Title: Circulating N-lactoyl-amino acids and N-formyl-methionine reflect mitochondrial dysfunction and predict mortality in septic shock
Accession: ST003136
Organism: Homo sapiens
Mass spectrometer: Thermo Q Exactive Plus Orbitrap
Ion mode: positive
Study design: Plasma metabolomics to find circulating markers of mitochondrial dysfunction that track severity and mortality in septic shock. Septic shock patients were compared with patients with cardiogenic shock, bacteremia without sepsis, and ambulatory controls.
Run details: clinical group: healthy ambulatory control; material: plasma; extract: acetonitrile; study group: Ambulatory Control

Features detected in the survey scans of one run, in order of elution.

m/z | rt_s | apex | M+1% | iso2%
204.098 | 412 | 5.4e4 | - | -
727.028 | 412 | 5.2e4 | - | -
711.063 | 412 | 5.0e4 | - | -
258.110 | 412 | 4.2e4 | - | -
282.058 | 414 | 7.5e5 | - | -
84.044 | 414 | 5.9e5 | - | -
257.074 | 414 | 3.4e5 | 10 | -
74.096 | 414 | 2.5e5 | - | -
176.103 | 414 | 2.0e5 | - | -
351.212 | 414 | 1.9e5 | - | -
651.134 | 414 | 9.5e4 | - | -
146.081 | 414 | 7.5e4 | - | -
357.233 | 414 | 7.3e4 | - | -
109.060 | 414 | 6.5e4 | - | -
198.037 | 414 | 6.1e4 | - | -
227.064 | 414 | 6.0e4 | - | -
387.151 | 414 | 5.7e4 | - | -
324.148 | 414 | 4.8e4 | - | -
412.964 | 414 | 4.7e4 | - | -
108.056 | 414 | 4.5e4 | - | -
273.049 | 414 | 4.0e4 | - | -
103.050 | 414 | 4.0e4 | - | -
144.077 | 414 | 3.8e4 | - | -
806.568 | 414 | 3.7e4 | - | -
784.581 | 414 | 3.6e4 | - | -
161.038 | 414 | 3.6e4 | - | -
290.269 | 414 | 3.5e4 | - | -
429.022 | 414 | 3.5e4 | - | -
92.037 | 414 | 3.3e4 | - | -
206.102 | 414 | 3.2e4 | - | -
132.077 | 415 | 5.7e5 | 5 | -
342.188 | 415 | 4.4e5 | - | -
359.043 | 415 | 3.6e5 | - | -
317.056 | 415 | 3.3e5 | - | -
135.096 | 415 | 1.5e5 | - | -
90.055 | 415 | 1.4e5 | - | -
211.069 | 415 | 1.2e5 | - | -
450.158 | 415 | 1.1e5 | - | -
217.130 | 415 | 8.8e4 | - | -
320.034 | 415 | 7.0e4 | - | -
441.145 | 415 | 5.9e4 | - | -
174.087 | 415 | 5.8e4 | - | -
403.007 | 415 | 5.4e4 | - | -
153.066 | 415 | 5.3e4 | - | -
152.071 | 415 | 5.2e4 | - | -
214.032 | 415 | 3.7e4 | - | -
156.083 | 415 | 3.3e4 | - | -
146.092 | 415 | 3.3e4 | - | -
262.081 | 415 | 3.1e4 | - | -
522.203 | 416 | 3.7e5 | 23 | -
300.167 | 416 | 1.5e5 | - | -
277.139 | 416 | 1.1e5 | - | -
129.102 | 416 | 9.9e4 | - | -
336.008 | 416 | 6.4e4 | - | -
278.161 | 416 | 6.0e4 | - | -
511.163 | 416 | 5.7e4 | - | -
289.071 | 416 | 4.5e4 | - | -
293.182 | 416 | 4.0e4 | - | -
145.050 | 416 | 3.8e4 | - | -
97.028 | 416 | 3.7e4 | - | -
268.101 | 416 | 3.3e4 | - | -
325.113 | 417 | 1.4e5 | - | -
232.140 | 417 | 1.2e5 | - | -
85.028 | 417 | 7.5e4 | - | -
283.160 | 417 | 5.6e4 | - | -
487.166 | 417 | 5.4e4 | - | -
171.090 | 417 | 4.8e4 | - | -
331.147 | 418 | 8.2e5 | 13 | -
527.158 | 418 | 5.5e5 | 22 | -
347.121 | 418 | 4.1e5 | 15 | -
353.141 | 418 | 2.6e5 | - | -
317.132 | 418 | 2.3e5 | - | -
543.132 | 418 | 2.3e5 | 21 | -
323.152 | 418 | 1.3e5 | - | -
333.106 | 418 | 1.2e5 | - | -
339.126 | 418 | 6.6e4 | - | -
262.151 | 418 | 6.3e4 | - | -
175.108 | 418 | 5.5e4 | - | -
211.105 | 418 | 4.8e4 | - | -
173.128 | 418 | 4.5e4 | - | -
260.074 | 418 | 3.6e4 | - | -
127.039 | 418 | 3.3e4 | - | -
114.091 | 420 | 4.8e5 | - | -
169.058 | 420 | 2.4e5 | - | -
218.150 | 420 | 1.8e5 | - | -
178.059 | 420 | 1.7e5 | - | -
136.062 | 420 | 1.5e5 | - | -
381.025 | 420 | 1.5e5 | - | -
359.124 | 420 | 1.3e5 | - | -
185.032 | 420 | 1.2e5 | - | -
148.080 | 420 | 1.1e5 | - | -
239.139 | 420 | 8.9e4 | - | -
332.193 | 420 | 8.6e4 | - | -
198.085 | 420 | 8.1e4 | - | -
194.033 | 420 | 6.6e4 | - | -
157.074 | 420 | 6.1e4 | - | -
224.095 | 420 | 5.1e4 | - | -
155.043 | 420 | 4.7e4 | - | -
360.047 | 420 | 4.6e4 | - | -
501.198 | 420 | 4.5e4 | - | -
